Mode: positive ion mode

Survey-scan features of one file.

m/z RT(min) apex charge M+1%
224.994 15.21 1.6e1 - -
207.018 15.21 1.0e1 - -
241.897 15.22 2.4e1 - -
523.510 15.22 2.0e1 - -
544.485 15.22 1.5e1 - -
102.510 15.22 1.1e1 - -
627.673 15.22 9.1e0 - -
108.519 15.22 7.1e0 - -
165.999 15.23 4.1e1 - -
538.547 15.23 3.8e1 - -
580.576 15.23 2.9e1 - -
338.349 15.23 2.6e1 - -
558.507 15.23 1.5e1 1 53
153.969 15.23 8.1e0 - -
180.980 15.23 5.0e0 - -
101.511 15.24 4.2e1 - -
568.598 15.24 2.7e1 - -
622.625 15.24 2.4e1 - -
600.551 15.24 2.0e1 - -
140.963 15.24 1.9e1 - -
691.682 15.24 8.3e0 - -
138.988 15.25 2.9e1 - -
560.518 15.25 2.7e1 - -
592.587 15.25 3.8e1 - -
256.922 15.25 2.9e1 - -
110.020 15.25 2.2e1 - -
124.965 15.25 1.5e1 - -
619.613 15.25 1.4e1 - -
142.997 15.26 3.6e1 - -
272.897 15.26 8.1e0 - -
536.526 15.27 4.1e1 - -
572.527 15.27 1.7e1 - -
546.524 15.28 2.4e1 - -
154.974 15.28 1.3e1 - -
566.570 15.29 3.7e1 - -
165.996 15.29 3.4e1 - -
498.512 15.29 2.5e1 - -
574.557 15.29 2.1e1 - -
480.459 15.29 2.0e1 - -
140.969 15.29 2.0e1 - -
927.236 15.29 2.0e1 - -
603.577 15.30 1.2e1 - -
215.898 15.30 7.5e0 - -
576.552 15.31 3.6e1 - -
590.571 15.31 2.9e1 - -
604.595 15.31 2.9e1 - -
567.586 15.31 2.4e1 - -
111.284 15.31 1.1e1 - -
338.353 15.31 3.0e1 - -
244.897 15.31 2.1e1 - -
687.708 15.31 9.1e0 - -
562.539 15.32 3.3e1 - -
492.464 15.32 2.2e1 - -
607.610 15.32 1.1e1 - -
624.650 15.33 3.0e1 - -
675.673 15.33 1.1e1 - -
594.607 15.34 3.6e1 - -
539.549 15.34 2.2e1 - -
563.547 15.34 2.0e1 - -
167.996 15.34 1.7e1 - -
183.971 15.34 1.6e1 - -
673.638 15.34 1.2e1 - -
584.497 15.34 1.2e1 - -
702.582 15.34 6.1e0 - -
717.207 15.34 5.1e0 - -
524.529 15.35 3.7e1 1 54
512.527 15.35 2.6e1 - -
650.653 15.35 2.4e1 - -
561.537 15.35 1.7e1 - -
558.513 15.35 1.5e1 - -
519.482 15.35 1.0e1 - -
550.549 15.36 4.3e1 - -
101.512 15.36 3.4e1 - -
715.205 15.36 1.9e1 - -
672.678 15.36 1.7e1 - -
619.597 15.36 1.7e1 - -
302.908 15.36 1.8e1 - -
678.711 15.36 1.5e1 - -
112.981 15.36 7.2e0 - -
126.967 15.36 6.1e0 - -
588.566 15.37 3.3e1 - -
508.500 15.37 2.9e1 - -
572.527 15.37 2.7e1 - -
137.972 15.37 1.7e1 - -
185.996 15.37 1.3e1 - -
643.592 15.37 1.0e1 - -
562.542 15.38 4.2e1 - -
592.596 15.38 3.3e1 - -
496.496 15.38 3.1e1 - -
140.960 15.38 1.7e1 - -
103.963 15.38 1.7e1 - -
167.991 15.38 1.2e1 - -
354.942 15.38 1.0e1 - -
284.918 15.39 4.2e1 - -
245.886 15.39 3.9e1 - -
510.505 15.39 3.6e1 - -
534.516 15.39 3.5e1 - -
634.640 15.39 3.4e1 - -
526.554 15.39 3.2e1 - -
636.658 15.39 3.2e1 - -
549.524 15.39 1.8e1 - -
341.908 15.39 1.5e1 - -
580.596 15.40 3.2e1 - -
494.483 15.40 3.0e1 - -
539.539 15.40 2.4e1 - -
551.548 15.40 2.3e1 - -
124.966 15.40 9.1e0 - -
751.551 15.40 5.1e0 - -
520.498 15.41 3.8e1 - -
103.960 15.41 2.0e1 - -
700.671 15.41 1.6e1 - -
147.952 15.41 9.5e0 - -
300.902 15.41 7.1e0 - -
288.904 15.41 4.1e0 - -
568.577 15.42 3.3e1 - -
224.997 15.42 1.9e1 - -
470.465 15.42 1.4e1 - -
402.840 15.42 8.1e0 - -
111.639 15.42 7.1e0 - -
522.506 15.42 3.6e1 - -
670.627 15.42 1.3e1 - -
493.451 15.42 1.1e1 - -
284.925 15.43 4.2e1 - -
102.135 15.43 2.5e1 - -
609.629 15.43 2.3e1 - -
563.541 15.43 2.0e1 - -
518.487 15.43 1.9e1 - -
313.918 15.43 1.8e1 - -
712.672 15.43 1.4e1 - -
487.347 15.43 9.1e0 - -
592.586 15.44 3.9e1 - -
632.623 15.44 3.0e1 - -
579.568 15.44 2.3e1 - -
511.515 15.44 1.5e1 - -
636.638 15.45 3.3e1 - -
610.623 15.45 3.2e1 - -
660.658 15.45 2.7e1 - -
533.508 15.45 1.4e1 - -
626.567 15.45 1.4e1 - -
111.977 15.45 1.3e1 - -
314.912 15.45 9.1e0 - -
413.269 15.45 8.1e0 - -
669.617 15.45 6.1e0 - -
592.597 15.46 4.2e1 - -
526.538 15.46 3.7e1 - -
577.570 15.46 2.4e1 - -
537.519 15.46 2.1e1 - -
468.470 15.46 1.5e1 - -
102.130 15.46 1.4e1 - -
149.028 15.46 1.1e1 - -
112.971 15.46 1.1e1 - -
524.528 15.47 3.9e1 - -
618.601 15.47 3.4e1 - -
574.552 15.47 2.8e1 - -
662.651 15.47 2.7e1 - -
539.548 15.47 2.4e1 - -
664.676 15.47 2.3e1 - -
595.597 15.47 2.2e1 - -
928.264 15.47 1.5e1 - -
554.574 15.47 3.9e1 - -
146.986 15.47 3.4e1 - -
586.539 15.47 2.3e1 - -
597.629 15.47 1.3e1 - -
450.410 15.47 9.1e0 - -
591.567 15.48 2.7e1 - -
610.635 15.48 2.7e1 - -
644.625 15.48 2.4e1 - -
559.514 15.48 1.4e1 - -
165.997 15.49 2.8e1 - -
589.570 15.49 2.2e1 - -
341.913 15.49 1.0e1 - -
746.779 15.49 5.1e0 - -
595.615 15.50 1.9e1 - -
927.244 15.50 1.7e1 - -
698.655 15.50 1.5e1 - -
716.209 15.50 1.4e1 - -
689.678 15.51 1.5e1 - -
640.585 15.51 1.4e1 - -
341.913 15.51 1.0e1 - -
136.024 15.51 1.0e1 - -
679.716 15.51 9.1e0 - -
593.594 15.52 2.7e1 - -
101.013 15.52 2.3e1 - -
511.511 15.52 2.1e1 - -
521.496 15.52 1.4e1 - -
125.973 15.52 7.6e0 - -
650.671 15.53 2.7e1 - -
607.603 15.53 2.3e1 - -
102.514 15.53 1.1e1 - -
582.594 15.53 3.9e1 - -
534.509 15.53 3.4e1 - -
565.565 15.53 3.2e1 - -
551.542 15.53 2.6e1 - -
616.601 15.53 2.5e1 - -
649.645 15.53 2.2e1 - -
631.617 15.53 1.5e1 - -
500.538 15.53 1.5e1 - -
147.961 15.53 7.1e0 - -
228.205 15.53 6.2e0 - -
245.887 15.54 4.1e1 - -
